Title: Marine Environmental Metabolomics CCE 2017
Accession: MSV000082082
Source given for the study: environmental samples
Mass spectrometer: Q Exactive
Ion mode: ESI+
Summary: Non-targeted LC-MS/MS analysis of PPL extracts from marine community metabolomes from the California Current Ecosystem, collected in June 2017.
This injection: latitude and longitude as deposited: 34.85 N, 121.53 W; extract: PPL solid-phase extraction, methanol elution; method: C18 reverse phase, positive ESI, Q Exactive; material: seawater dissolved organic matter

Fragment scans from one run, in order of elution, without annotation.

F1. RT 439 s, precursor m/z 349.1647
{[107.0855, 165]  [145.1013, 155]  [151.0757, 172]  [157.1015, 149]  [215.1073, 156]  [243.1380, 194]  [257.1533, 157]  [271.1330, 190]  [271.1670, 148]  [285.1485, 232]  [285.1841, 195]  [289.1434, 189]  [303.1588, 265]  [313.1432, 149]  [313.1797, 159]  [331.1536, 328]  [331.1906, 326]  [349.1636, 999]}

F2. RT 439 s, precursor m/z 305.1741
{[107.0856, 132]  [109.0648, 99]  [119.0857, 99]  [151.0755, 107]  [157.1010, 126]  [159.1175, 91]  [189.0912, 88]  [199.1120, 101]  [201.1278, 95]  [227.1431, 124]  [241.1590, 102]  [245.1541, 199]  [259.1336, 96]  [259.1691, 170]  [263.1638, 89]  [269.1540, 108]  [287.1635, 529]  [305.1742, 999]}

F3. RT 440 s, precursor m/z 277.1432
{[95.0492, 97]  [111.0443, 36]  [122.0363, 24]  [131.0860, 23]  [139.0391, 646]  [157.1014, 27]  [159.1173, 23]  [171.1170, 40]  [175.0756, 480]  [189.1275, 190]  [199.1120, 32]  [217.0866, 25]  [217.1225, 56]  [231.1383, 180]  [233.1530, 29]  [259.1330, 70]  [259.1711, 24]  [277.1431, 999]}

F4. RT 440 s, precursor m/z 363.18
{[81.0701, 157]  [107.0857, 173]  [119.0859, 160]  [145.1011, 165]  [215.1063, 167]  [229.1223, 155]  [239.1434, 178]  [243.1390, 148]  [257.1534, 224]  [271.1692, 188]  [281.1542, 152]  [285.1485, 228]  [299.1639, 306]  [303.1591, 181]  [317.1751, 329]  [327.1595, 215]  [345.1704, 449]  [363.1797, 999]}

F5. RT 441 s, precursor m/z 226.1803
{[79.0544, 62]  [81.0701, 251]  [83.0858, 186]  [84.9598, 83]  [93.0698, 81]  [95.0857, 208]  [97.1014, 141]  [107.0855, 173]  [121.1013, 156]  [124.1120, 79]  [162.0074, 119]  [163.1481, 331]  [166.1223, 125]  [173.1327, 66]  [180.1749, 633]  [181.1590, 107]  [198.1852, 96]  [226.1805, 999]}

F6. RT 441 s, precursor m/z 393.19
{[109.0651, 176]  [157.1016, 176]  [171.1170, 175]  [173.0962, 161]  [177.0910, 162]  [199.1117, 171]  [227.1067, 174]  [255.1376, 229]  [269.1532, 166]  [297.1484, 189]  [301.1431, 170]  [315.1583, 227]  [329.1746, 306]  [347.1884, 176]  [357.1692, 184]  [361.1247, 186]  [375.1808, 323]  [393.1906, 999]}

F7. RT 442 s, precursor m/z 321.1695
{[105.0700, 181]  [119.0857, 221]  [145.1014, 184]  [157.1016, 175]  [159.1168, 235]  [173.0963, 205]  [173.1331, 184]  [187.1122, 220]  [201.1278, 202]  [215.1429, 208]  [243.1380, 214]  [257.1535, 361]  [261.1486, 275]  [275.1639, 321]  [285.1484, 248]  [303.1588, 558]  [303.1957, 180]  [321.1687, 999]}

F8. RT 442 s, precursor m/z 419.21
{[81.0701, 195]  [107.0854, 233]  [109.0648, 194]  [121.1012, 215]  [133.1011, 249]  [161.0960, 210]  [171.1173, 214]  [237.0025, 244]  [267.1380, 229]  [341.1758, 198]  [355.1920, 338]  [373.2016, 212]  [383.1862, 266]  [387.1405, 222]  [387.1793, 282]  [401.1572, 233]  [401.1987, 353]  [419.2081, 999]}

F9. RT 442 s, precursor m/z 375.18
{[93.0702, 52]  [95.0492, 65]  [109.0648, 55]  [133.1014, 54]  [145.1013, 50]  [157.1014, 52]  [183.1171, 50]  [227.1070, 51]  [283.1326, 54]  [283.1694, 63]  [297.1491, 69]  [311.1645, 88]  [315.1586, 63]  [329.1751, 87]  [339.1591, 51]  [357.1692, 141]  [357.2068, 55]  [375.1790, 999]}

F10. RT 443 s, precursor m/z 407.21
{[107.0853, 509]  [109.0645, 506]  [119.0854, 615]  [173.0958, 493]  [255.1385, 603]  [269.1174, 538]  [283.1317, 511]  [301.1423, 519]  [311.1637, 450]  [329.1736, 493]  [343.1555, 558]  [343.1902, 492]  [347.1471, 502]  [371.1866, 636]  [375.1403, 752]  [389.1508, 627]  [389.2009, 736]  [407.2066, 999]}

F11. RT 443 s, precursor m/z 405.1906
{[107.0859, 161]  [119.0856, 140]  [121.1015, 123]  [133.1013, 129]  [145.1013, 139]  [157.1015, 115]  [159.1170, 125]  [185.1329, 126]  [281.1533, 127]  [285.1479, 124]  [327.1585, 169]  [341.1752, 175]  [345.1698, 136]  [359.1853, 119]  [373.1665, 155]  [387.1787, 254]  [387.2190, 133]  [405.1902, 999]}

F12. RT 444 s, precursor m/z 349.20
{[81.0699, 204]  [107.0856, 237]  [119.0856, 256]  [133.1012, 208]  [151.0758, 242]  [171.1168, 213]  [187.1124, 220]  [229.1220, 289]  [243.1380, 253]  [257.1534, 226]  [271.1328, 247]  [285.1486, 339]  [285.1843, 232]  [303.1589, 353]  [313.1796, 261]  [331.1535, 453]  [331.1908, 450]  [349.2006, 999]}

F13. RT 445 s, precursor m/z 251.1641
{[93.0700, 159]  [95.0856, 178]  [97.0648, 153]  [107.0856, 312]  [121.0649, 160]  [121.1013, 231]  [133.1012, 205]  [135.0805, 999]  [137.0962, 377]  [149.0962, 366]  [173.1326, 313]  [177.0911, 541]  [187.1483, 306]  [191.1430, 351]  [205.1588, 234]  [215.1433, 226]  [233.1538, 348]  [251.1642, 605]}

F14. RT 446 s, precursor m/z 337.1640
{[97.0286, 351]  [107.0855, 141]  [151.0757, 351]  [157.1014, 147]  [171.1168, 161]  [175.1118, 159]  [189.1276, 161]  [207.1381, 219]  [217.1220, 141]  [231.1380, 159]  [235.1330, 999]  [245.1532, 166]  [259.1333, 196]  [273.1485, 162]  [291.1591, 188]  [319.1541, 312]  [319.1906, 165]  [337.1629, 548]}

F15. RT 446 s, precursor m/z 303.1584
{[107.0858, 122]  [109.0651, 126]  [119.0854, 112]  [157.1021, 125]  [161.0602, 148]  [171.1166, 131]  [173.0966, 131]  [187.1117, 121]  [197.1326, 205]  [225.1285, 123]  [229.1220, 122]  [235.0959, 144]  [239.1435, 129]  [243.1384, 241]  [257.1538, 275]  [285.1484, 384]  [285.1852, 155]  [303.1581, 999]}

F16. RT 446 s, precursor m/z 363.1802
{[107.0855, 145]  [119.0858, 161]  [145.1014, 156]  [159.1168, 188]  [171.1170, 172]  [197.1325, 154]  [215.1077, 168]  [243.1381, 180]  [257.1530, 187]  [271.1695, 198]  [285.1483, 247]  [299.1637, 243]  [303.1587, 201]  [317.1751, 271]  [327.1586, 305]  [331.1540, 182]  [345.1701, 468]  [363.1794, 999]}

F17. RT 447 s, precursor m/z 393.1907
{[109.0651, 212]  [119.0857, 180]  [145.1012, 197]  [185.0965, 168]  [209.1330, 166]  [213.1280, 212]  [241.1229, 232]  [269.1532, 212]  [297.1486, 218]  [315.1589, 308]  [319.1545, 168]  [329.1757, 276]  [347.1860, 215]  [357.1692, 271]  [361.1269, 175]  [361.1650, 171]  [375.1789, 358]  [393.1910, 999]}

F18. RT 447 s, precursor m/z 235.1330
{[83.0493, 157]  [99.0441, 89]  [105.0700, 80]  [119.0855, 110]  [133.1015, 93]  [147.0806, 103]  [147.1169, 110]  [149.0964, 111]  [151.0756, 111]  [161.0963, 88]  [171.1172, 125]  [175.0757, 229]  [175.1119, 319]  [179.0705, 999]  [189.1277, 277]  [193.1229, 79]  [217.1228, 408]  [235.1327, 516]}

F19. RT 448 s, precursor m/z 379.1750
{[109.0651, 152]  [145.1015, 153]  [157.1013, 165]  [173.0965, 161]  [213.1275, 161]  [255.1380, 159]  [259.1344, 146]  [269.1542, 145]  [273.1485, 188]  [287.1641, 158]  [301.1432, 235]  [315.1599, 198]  [319.1546, 167]  [333.1698, 208]  [343.1537, 203]  [347.1477, 158]  [361.1648, 366]  [379.1742, 999]}

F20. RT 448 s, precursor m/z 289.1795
{[85.0650, 142]  [119.0854, 152]  [135.0804, 188]  [149.0963, 850]  [161.0961, 144]  [173.0964, 209]  [185.1328, 190]  [187.1122, 159]  [189.1274, 185]  [201.1274, 187]  [213.1276, 386]  [229.1223, 148]  [229.1584, 267]  [231.1381, 693]  [243.1375, 209]  [243.1741, 211]  [271.1693, 490]  [289.1797, 999]}

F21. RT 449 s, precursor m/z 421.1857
{[81.0701, 108]  [93.0700, 117]  [107.0857, 109]  [109.0649, 112]  [119.0858, 134]  [121.1015, 98]  [255.1389, 101]  [269.1536, 120]  [283.1322, 122]  [297.1483, 106]  [315.1591, 110]  [325.1432, 117]  [343.1552, 133]  [357.1705, 121]  [389.1591, 184]  [403.1680, 183]  [403.2137, 120]  [421.1845, 999]}

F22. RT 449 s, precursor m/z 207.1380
{[85.0286, 902]  [107.0856, 110]  [109.1013, 185]  [119.0857, 223]  [121.1012, 167]  [123.0805, 110]  [123.1169, 846]  [125.0599, 110]  [147.0804, 221]  [147.1169, 206]  [149.0963, 318]  [161.0961, 155]  [161.1330, 125]  [165.1274, 144]  [175.0755, 285]  [189.0909, 160]  [189.1276, 266]  [207.1382, 999]}

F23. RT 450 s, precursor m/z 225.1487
{[81.0701, 101]  [85.0286, 831]  [95.0856, 79]  [107.0855, 79]  [109.1013, 152]  [119.0857, 57]  [121.1012, 130]  [123.0807, 69]  [123.1169, 999]  [125.0599, 82]  [137.0964, 73]  [147.1169, 69]  [149.0963, 140]  [151.0757, 60]  [165.0913, 81]  [189.1275, 97]  [207.1381, 290]  [225.1471, 92]}

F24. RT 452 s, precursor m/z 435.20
{[81.0702, 528]  [95.0857, 565]  [107.0857, 586]  [109.0651, 704]  [121.1015, 612]  [145.1014, 719]  [157.1019, 588]  [175.0756, 544]  [175.1118, 538]  [199.1121, 647]  [269.1541, 671]  [311.1650, 603]  [325.1439, 524]  [339.1596, 626]  [371.1865, 636]  [385.1636, 626]  [403.1757, 678]  [417.1872, 999]}

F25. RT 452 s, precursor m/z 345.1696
{[93.0700, 42]  [107.0858, 44]  [144.0658, 71]  [145.0687, 52]  [157.1017, 42]  [171.1169, 51]  [177.0904, 43]  [211.1127, 45]  [225.1279, 43]  [239.1435, 50]  [271.1687, 42]  [281.1540, 42]  [285.1488, 79]  [287.1235, 63]  [299.1638, 79]  [327.1590, 120]  [327.1964, 66]  [345.1684, 999]}

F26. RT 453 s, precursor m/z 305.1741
{[85.0286, 138]  [119.0858, 154]  [145.1014, 138]  [151.0756, 184]  [157.1019, 140]  [159.1170, 136]  [171.1172, 161]  [199.1481, 132]  [203.1071, 140]  [207.1383, 179]  [227.1428, 135]  [241.1588, 134]  [245.1530, 201]  [247.1331, 157]  [259.1693, 380]  [287.1283, 129]  [287.1641, 477]  [305.1745, 999]}

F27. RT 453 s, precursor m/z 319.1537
{[95.0494, 175]  [109.0651, 189]  [145.1015, 153]  [157.1014, 156]  [159.1175, 153]  [171.1170, 179]  [185.1324, 146]  [199.1122, 173]  [213.1276, 160]  [241.1230, 173]  [255.1378, 198]  [259.1329, 188]  [273.1487, 253]  [273.1837, 186]  [283.1694, 145]  [301.1432, 302]  [301.1795, 288]  [319.1529, 999]}

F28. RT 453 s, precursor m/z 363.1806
{[119.0860, 173]  [121.1015, 145]  [171.1170, 147]  [173.0966, 146]  [215.1079, 167]  [225.1289, 173]  [229.1224, 159]  [243.1386, 148]  [257.1543, 166]  [271.1695, 224]  [285.1487, 236]  [299.1641, 288]  [303.1594, 177]  [317.1751, 284]  [327.1595, 234]  [331.1546, 162]  [345.1704, 370]  [363.1800, 999]}

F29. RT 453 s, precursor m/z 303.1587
{[81.0702, 100]  [119.0859, 107]  [151.0759, 92]  [157.1015, 141]  [177.0910, 101]  [187.0759, 251]  [197.1328, 95]  [201.0910, 93]  [201.1278, 118]  [205.0866, 123]  [217.0857, 104]  [225.1280, 139]  [243.1379, 242]  [247.0966, 572]  [257.1538, 160]  [267.1383, 164]  [285.1484, 803]  [303.1584, 999]}

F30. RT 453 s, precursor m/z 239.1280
{[83.0494, 344]  [85.0286, 76]  [109.1013, 211]  [111.0806, 66]  [119.0857, 70]  [133.1013, 85]  [137.0963, 63]  [139.0755, 116]  [151.1119, 163]  [153.0912, 174]  [161.0966, 90]  [179.1069, 553]  [181.0861, 185]  [193.1225, 184]  [197.1174, 973]  [221.1176, 174]  [221.1524, 78]  [239.1279, 999]}

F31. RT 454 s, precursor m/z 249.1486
{[95.0493, 999]  [107.0857, 129]  [109.1014, 130]  [119.0856, 198]  [147.0806, 440]  [161.0965, 136]  [161.1329, 126]  [165.0550, 154]  [165.0913, 128]  [175.0759, 122]  [175.1121, 110]  [189.0912, 133]  [189.1273, 213]  [203.1434, 160]  [207.1380, 152]  [221.1173, 119]  [231.1382, 217]  [249.1488, 667]}

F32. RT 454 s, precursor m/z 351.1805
{[95.0857, 391]  [107.0857, 345]  [109.0650, 349]  [109.1013, 412]  [119.0858, 378]  [137.0963, 579]  [151.1122, 789]  [157.1016, 351]  [165.0914, 581]  [171.1165, 338]  [245.1530, 349]  [273.1483, 429]  [287.1642, 514]  [305.1748, 409]  [315.1583, 372]  [319.1534, 331]  [333.1696, 642]  [351.1797, 999]}

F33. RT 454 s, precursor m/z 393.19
{[107.0855, 428]  [119.0858, 308]  [121.1016, 319]  [203.1069, 337]  [241.1230, 304]  [255.1381, 348]  [269.1540, 307]  [283.1325, 335]  [297.1477, 310]  [301.1440, 335]  [311.1638, 309]  [315.1591, 462]  [329.1747, 410]  [347.1860, 318]  [357.1698, 420]  [361.1649, 330]  [375.1810, 515]  [393.1879, 999]}

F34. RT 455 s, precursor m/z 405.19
{[95.0494, 114]  [95.0857, 112]  [109.1012, 101]  [119.0856, 125]  [123.0805, 102]  [133.1016, 108]  [145.1015, 116]  [171.1170, 100]  [195.1170, 133]  [281.1532, 119]  [327.1601, 106]  [341.1757, 181]  [345.1707, 103]  [359.1865, 174]  [369.1672, 151]  [373.1656, 121]  [387.1787, 232]  [405.1901, 999]}

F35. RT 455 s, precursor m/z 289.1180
{[151.0758, 25]  [152.0708, 42]  [175.1238, 31]  [186.0551, 26]  [188.0947, 38]  [195.0531, 24]  [203.1187, 45]  [213.1277, 40]  [214.0730, 25]  [229.0975, 33]  [229.1592, 23]  [231.1384, 45]  [243.1137, 168]  [251.1153, 70]  [261.1239, 77]  [271.1078, 294]  [271.1690, 39]  [289.1179, 999]}

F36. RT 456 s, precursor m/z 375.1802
{[95.0858, 95]  [107.0858, 88]  [109.0650, 88]  [119.0855, 103]  [173.0962, 76]  [195.1170, 76]  [241.1225, 77]  [269.1530, 89]  [283.1688, 117]  [297.1488, 86]  [311.1638, 127]  [315.1586, 104]  [329.1752, 122]  [339.1600, 76]  [343.1553, 80]  [357.1693, 166]  [357.2070, 107]  [375.1796, 999]}

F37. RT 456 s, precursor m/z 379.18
{[133.1014, 524]  [147.0809, 574]  [157.1013, 602]  [189.0908, 573]  [227.1071, 523]  [241.1228, 577]  [273.1489, 749]  [287.1296, 729]  [287.1614, 633]  [301.1436, 999]  [315.1584, 758]  [319.1551, 651]  [329.1384, 564]  [333.1699, 685]  [343.1538, 801]  [347.1495, 549]  [361.1644, 925]  [361.2006, 621]}

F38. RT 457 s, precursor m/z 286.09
{[182.0499, 145]  [194.0499, 599]  [248.0972, 53]  [250.1124, 999]  [286.0903, 49]}

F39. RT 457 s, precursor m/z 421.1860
{[95.0859, 148]  [107.0857, 161]  [109.0651, 121]  [119.0859, 172]  [121.1015, 123]  [133.1014, 121]  [145.1015, 117]  [161.0966, 119]  [315.1581, 116]  [325.1435, 130]  [343.1549, 147]  [357.1696, 121]  [361.1657, 145]  [385.2023, 144]  [389.1588, 150]  [403.1682, 171]  [403.2150, 132]  [421.1890, 999]}

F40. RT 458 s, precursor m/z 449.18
{[81.0701, 65]  [93.0697, 65]  [95.0489, 65]  [105.0696, 70]  [107.0853, 107]  [109.0646, 88]  [119.0853, 111]  [121.1010, 77]  [123.0802, 74]  [135.0802, 80]  [147.0803, 75]  [149.0958, 71]  [157.1012, 78]  [165.0909, 72]  [199.1113, 64]  [325.1410, 72]  [447.3421, 76]  [449.1760, 999]}

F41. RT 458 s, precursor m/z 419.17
{[95.0492, 750]  [95.0857, 629]  [107.0856, 824]  [109.0650, 729]  [121.1014, 871]  [145.1014, 937]  [151.0757, 697]  [161.0966, 632]  [225.1279, 615]  [323.1641, 660]  [327.1590, 664]  [341.1753, 696]  [345.1705, 664]  [355.1914, 672]  [383.1858, 803]  [387.1428, 735]  [387.1806, 681]  [401.1970, 999]}

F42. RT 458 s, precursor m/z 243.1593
{[81.0702, 47]  [99.0442, 183]  [107.0857, 53]  [109.1013, 217]  [113.0598, 39]  [123.1169, 93]  [127.0755, 30]  [127.1120, 48]  [151.1120, 91]  [169.1226, 999]  [225.1488, 116]}

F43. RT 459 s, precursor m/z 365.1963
{[107.0858, 301]  [121.1012, 305]  [133.1014, 273]  [157.1018, 269]  [171.1165, 277]  [227.1076, 288]  [229.1221, 260]  [247.1327, 297]  [259.1710, 288]  [283.1690, 261]  [287.1281, 298]  [287.1641, 396]  [301.1798, 393]  [305.1379, 276]  [305.1751, 278]  [329.1746, 295]  [347.1858, 679]  [365.1962, 999]}

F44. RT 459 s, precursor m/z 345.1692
{[119.0858, 56]  [121.1013, 57]  [145.1015, 65]  [157.1015, 55]  [161.0964, 57]  [171.1172, 64]  [183.1171, 75]  [197.1325, 64]  [211.1128, 54]  [225.1281, 61]  [239.1436, 68]  [253.1595, 71]  [281.1533, 81]  [285.1489, 92]  [299.1643, 154]  [327.1592, 212]  [327.1966, 67]  [345.1689, 999]}

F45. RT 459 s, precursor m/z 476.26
{[107.0856, 17]  [119.0859, 22]  [122.0965, 18]  [131.0858, 21]  [136.1127, 18]  [152.1071, 40]  [159.0809, 17]  [192.1385, 76]  [422.2702, 192]  [440.2804, 499]  [476.2574, 999]}

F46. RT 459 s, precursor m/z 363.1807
{[95.0857, 150]  [107.0858, 183]  [109.0651, 179]  [157.1011, 158]  [171.1168, 172]  [173.0959, 185]  [229.1228, 148]  [243.1387, 147]  [257.1538, 187]  [271.1693, 212]  [285.1487, 270]  [299.1641, 282]  [303.1595, 186]  [317.1748, 294]  [327.1587, 251]  [345.1703, 451]  [345.2078, 158]  [363.1795, 999]}

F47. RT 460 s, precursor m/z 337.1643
{[97.0286, 290]  [151.0756, 380]  [161.0963, 117]  [189.1278, 141]  [203.1071, 95]  [207.1381, 192]  [217.1230, 122]  [231.1384, 115]  [235.1332, 999]  [245.1169, 98]  [245.1538, 94]  [259.1328, 97]  [273.1486, 102]  [291.1590, 95]  [305.1750, 114]  [319.1540, 157]  [319.1909, 141]  [337.1627, 390]}

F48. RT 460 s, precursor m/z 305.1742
{[107.0856, 142]  [145.1012, 145]  [151.0758, 148]  [157.1014, 153]  [161.0968, 134]  [171.1170, 149]  [199.1112, 172]  [203.1068, 141]  [227.1431, 153]  [231.1010, 138]  [241.1587, 143]  [245.1167, 159]  [245.1538, 320]  [247.1329, 138]  [259.1696, 223]  [269.1538, 155]  [287.1644, 385]  [305.1741, 999]}

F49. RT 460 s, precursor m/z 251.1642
{[107.0857, 148]  [121.1013, 160]  [131.0856, 79]  [133.1013, 73]  [135.0806, 275]  [137.0963, 99]  [145.1015, 129]  [149.0963, 149]  [159.0807, 79]  [173.1327, 93]  [177.0913, 999]  [187.1484, 159]  [191.1069, 78]  [191.1433, 218]  [205.1591, 196]  [215.1434, 73]  [233.1538, 152]  [251.1644, 306]}

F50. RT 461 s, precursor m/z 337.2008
{[97.0286, 241]  [123.0805, 65]  [129.0549, 66]  [151.0757, 333]  [161.0961, 74]  [175.1125, 75]  [189.1276, 136]  [207.1383, 137]  [217.1227, 91]  [231.1376, 65]  [235.1332, 851]  [259.1330, 75]  [273.1501, 70]  [291.1594, 66]  [305.1747, 80]  [319.1543, 106]  [319.1907, 79]  [337.2011, 999]}

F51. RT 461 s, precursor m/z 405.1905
{[107.0857, 127]  [109.0651, 98]  [119.0859, 106]  [121.1013, 118]  [123.0804, 95]  [133.1013, 98]  [187.1119, 97]  [281.1536, 123]  [285.1483, 140]  [299.1634, 102]  [327.1595, 124]  [341.1746, 127]  [341.2124, 96]  [369.1698, 126]  [373.1651, 121]  [387.1763, 191]  [387.2186, 119]  [405.1895, 999]}

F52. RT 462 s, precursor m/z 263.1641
{[81.0702, 215]  [105.0701, 204]  [107.0857, 234]  [109.0649, 205]  [119.0857, 248]  [133.1014, 380]  [137.0963, 716]  [147.0808, 258]  [149.0964, 186]  [157.1017, 198]  [161.0964, 375]  [185.1327, 187]  [203.1066, 194]  [203.1435, 267]  [217.1230, 193]  [217.1589, 205]  [245.1539, 433]  [263.1645, 999]}

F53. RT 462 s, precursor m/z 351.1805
{[93.0698, 299]  [107.0857, 346]  [109.0652, 294]  [119.0861, 317]  [157.1012, 381]  [175.1125, 300]  [187.1136, 328]  [199.1117, 301]  [245.1543, 341]  [259.1335, 324]  [273.1483, 433]  [287.1642, 505]  [291.1591, 323]  [305.1749, 469]  [315.1582, 357]  [319.1546, 333]  [333.1697, 845]  [351.1797, 999]}

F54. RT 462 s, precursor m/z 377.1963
{[81.0702, 193]  [109.0651, 194]  [119.0858, 166]  [121.1017, 182]  [171.1171, 158]  [229.1235, 167]  [257.1547, 188]  [271.1331, 201]  [299.1645, 236]  [313.1793, 208]  [317.1387, 156]  [331.1534, 171]  [331.1908, 185]  [341.1758, 219]  [345.1714, 155]  [359.1482, 179]  [359.1869, 364]  [377.1962, 999]}

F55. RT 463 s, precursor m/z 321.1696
{[93.0701, 83]  [133.1013, 85]  [157.1014, 83]  [171.1170, 86]  [173.0962, 85]  [173.1329, 84]  [175.1121, 95]  [187.1117, 91]  [201.0919, 84]  [201.1275, 83]  [215.1433, 107]  [243.1385, 129]  [257.1540, 151]  [261.1485, 133]  [275.1640, 160]  [285.1485, 159]  [303.1591, 230]  [321.1683, 999]}

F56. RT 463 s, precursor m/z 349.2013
{[107.0857, 281]  [135.0806, 262]  [145.1019, 278]  [151.0757, 453]  [161.0963, 281]  [171.1172, 274]  [187.1120, 284]  [189.1280, 254]  [243.1385, 291]  [271.1342, 275]  [285.1488, 340]  [285.1798, 350]  [289.1437, 297]  [303.1591, 299]  [313.1795, 384]  [331.1538, 544]  [331.1908, 603]  [349.2010, 999]}

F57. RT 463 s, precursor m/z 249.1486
{[95.0493, 170]  [119.0858, 155]  [121.1015, 137]  [133.1011, 133]  [137.0599, 265]  [147.0811, 128]  [147.1170, 120]  [151.0756, 199]  [161.0963, 182]  [161.1326, 135]  [171.1167, 143]  [175.1121, 156]  [189.0914, 302]  [189.1277, 285]  [203.1436, 146]  [217.1225, 154]  [231.1384, 421]  [249.1485, 999]}

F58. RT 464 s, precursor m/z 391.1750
{[81.0702, 83]  [93.0700, 97]  [105.0700, 77]  [107.0857, 77]  [119.0855, 97]  [149.0237, 999]  [167.0346, 104]  [225.1279, 74]  [229.1230, 75]  [271.1338, 81]  [285.1489, 111]  [327.1598, 111]  [345.1685, 89]  [355.1913, 85]  [359.1482, 88]  [373.1608, 122]  [373.2065, 142]  [391.1742, 691]}

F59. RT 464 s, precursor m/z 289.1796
{[107.0857, 167]  [109.0647, 172]  [151.0759, 207]  [159.1169, 248]  [171.1171, 164]  [173.0957, 173]  [183.1170, 183]  [185.1323, 172]  [187.1120, 333]  [213.1275, 176]  [215.1066, 193]  [229.1581, 278]  [231.1384, 163]  [243.1377, 185]  [253.1600, 174]  [271.1341, 189]  [271.1696, 587]  [289.1799, 999]}

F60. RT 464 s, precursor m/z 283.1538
{[85.0287, 541]  [107.0858, 602]  [109.1015, 386]  [121.1014, 738]  [125.0964, 551]  [135.0805, 449]  [139.0756, 426]  [139.1119, 799]  [141.0551, 636]  [145.1014, 410]  [149.0601, 366]  [163.1124, 405]  [173.0965, 371]  [191.1072, 429]  [205.1224, 736]  [223.1323, 921]  [251.1277, 444]  [283.1552, 999]}

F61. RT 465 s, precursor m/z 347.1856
{[93.0702, 145]  [119.0859, 131]  [135.0807, 306]  [145.1015, 143]  [149.0963, 174]  [157.1018, 145]  [159.1174, 132]  [195.1017, 260]  [199.1119, 143]  [209.1325, 134]  [227.1073, 141]  [269.1531, 153]  [283.1692, 300]  [287.1646, 182]  [301.1800, 293]  [311.1640, 247]  [329.1753, 447]  [347.1852, 999]}

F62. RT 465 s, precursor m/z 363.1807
{[119.0856, 173]  [133.1013, 168]  [145.1015, 164]  [157.1012, 164]  [243.1385, 196]  [257.1537, 213]  [267.1381, 159]  [271.1689, 171]  [281.1541, 175]  [285.1479, 187]  [299.1638, 256]  [303.1591, 164]  [317.1747, 258]  [327.1588, 196]  [331.1531, 186]  [345.1700, 429]  [345.2068, 180]  [363.1793, 999]}

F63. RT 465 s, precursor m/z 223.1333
{[85.0286, 999]  [97.0287, 161]  [107.0857, 318]  [121.1013, 238]  [125.0964, 205]  [135.0808, 134]  [135.1170, 190]  [139.1119, 707]  [145.1013, 168]  [149.0964, 141]  [159.1172, 245]  [163.0753, 140]  [163.1120, 450]  [165.0914, 309]  [177.1278, 219]  [181.1227, 205]  [205.1227, 426]  [223.1328, 474]}

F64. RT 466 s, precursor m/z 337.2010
{[97.0286, 241]  [107.0856, 40]  [123.0805, 44]  [129.0549, 67]  [151.0757, 323]  [161.0964, 53]  [171.1169, 41]  [175.1119, 67]  [179.0708, 41]  [189.1275, 133]  [207.1384, 155]  [217.1228, 75]  [231.1383, 51]  [235.1332, 887]  [305.1745, 101]  [319.1538, 57]  [319.1905, 57]  [337.2009, 999]}

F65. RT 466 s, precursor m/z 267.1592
{[95.0858, 183]  [105.0699, 162]  [107.0858, 159]  [119.0855, 207]  [121.1015, 172]  [133.1018, 200]  [147.1176, 170]  [165.0914, 999]  [175.1122, 191]  [189.1277, 415]  [207.1018, 210]  [207.1378, 259]  [221.1537, 171]  [222.1859, 169]  [231.1386, 167]  [235.1338, 220]  [249.1489, 358]  [267.1595, 489]}

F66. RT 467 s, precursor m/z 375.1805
{[95.0493, 104]  [119.0858, 118]  [133.1011, 128]  [145.1013, 98]  [159.1171, 116]  [171.1171, 117]  [173.0963, 103]  [255.1387, 113]  [269.1541, 133]  [283.1688, 128]  [297.1490, 162]  [311.1639, 179]  [315.1590, 145]  [329.1750, 130]  [343.1546, 101]  [357.1696, 201]  [357.2095, 170]  [375.1793, 999]}

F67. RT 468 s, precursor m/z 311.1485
{[91.0542, 87]  [131.0858, 78]  [149.0965, 67]  [159.0808, 130]  [163.0757, 144]  [173.0965, 106]  [175.1121, 76]  [177.0912, 267]  [187.0756, 86]  [191.1069, 118]  [201.0913, 91]  [205.0863, 999]  [209.1175, 215]  [219.1021, 213]  [247.0968, 296]  [251.1278, 318]  [279.1227, 151]  [311.1470, 63]}

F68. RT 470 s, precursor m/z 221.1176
{[91.0543, 113]  [105.0702, 142]  [119.0858, 318]  [133.1014, 288]  [135.0807, 255]  [137.0600, 155]  [137.0962, 214]  [147.0807, 113]  [147.1170, 143]  [161.0964, 578]  [161.1331, 117]  [163.0760, 119]  [175.1120, 338]  [177.1277, 430]  [179.1069, 213]  [189.0912, 118]  [203.1069, 295]  [221.1174, 999]}

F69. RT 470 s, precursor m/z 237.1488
{[107.0857, 167]  [119.0856, 172]  [131.0856, 215]  [133.1015, 135]  [135.0804, 159]  [145.1015, 249]  [149.0963, 173]  [159.0808, 214]  [159.1172, 196]  [163.0752, 135]  [163.1116, 178]  [173.1330, 589]  [177.0915, 294]  [177.1278, 162]  [191.1433, 311]  [205.0863, 132]  [219.1383, 999]  [237.1485, 470]}

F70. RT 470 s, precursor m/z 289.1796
{[95.0493, 205]  [109.0650, 445]  [109.1014, 129]  [137.0963, 44]  [147.0806, 30]  [151.0757, 999]  [175.0757, 90]  [187.1119, 37]  [203.1436, 38]  [213.1278, 77]  [229.1586, 32]  [231.1379, 49]  [233.1175, 82]  [271.1694, 46]  [289.1794, 190]}

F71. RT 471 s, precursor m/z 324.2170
{[95.0493, 58]  [109.0650, 440]  [109.1014, 912]  [111.0806, 30]  [137.0963, 47]  [151.0757, 999]  [153.0914, 38]  [155.1069, 49]  [175.0757, 34]  [203.1435, 41]  [231.1383, 55]  [233.1176, 63]  [271.1711, 31]  [289.1796, 228]  [307.1901, 62]}

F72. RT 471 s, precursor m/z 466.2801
{[84.0447, 82]  [85.0647, 45]  [102.0552, 152]  [105.0700, 31]  [109.0651, 82]  [109.1014, 65]  [119.0858, 34]  [121.1011, 37]  [124.0761, 40]  [142.0867, 33]  [145.1014, 40]  [234.1495, 101]  [283.1684, 32]  [413.1961, 30]  [431.2098, 74]  [447.3490, 34]  [448.2706, 999]  [466.2816, 779]}

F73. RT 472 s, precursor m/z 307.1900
{[95.0856, 311]  [99.0442, 146]  [109.0652, 227]  [109.1012, 267]  [145.1013, 116]  [151.0757, 288]  [155.0707, 156]  [159.0809, 122]  [187.1122, 131]  [189.1276, 201]  [195.1019, 119]  [229.1230, 130]  [231.1381, 215]  [233.1170, 151]  [249.1484, 296]  [271.1694, 142]  [289.1800, 358]  [307.1901, 999]}

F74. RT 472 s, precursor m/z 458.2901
{[93.0703, 53]  [105.0701, 47]  [133.1018, 49]  [288.1964, 102]  [422.2693, 66]  [440.2803, 999]  [458.2878, 61]}
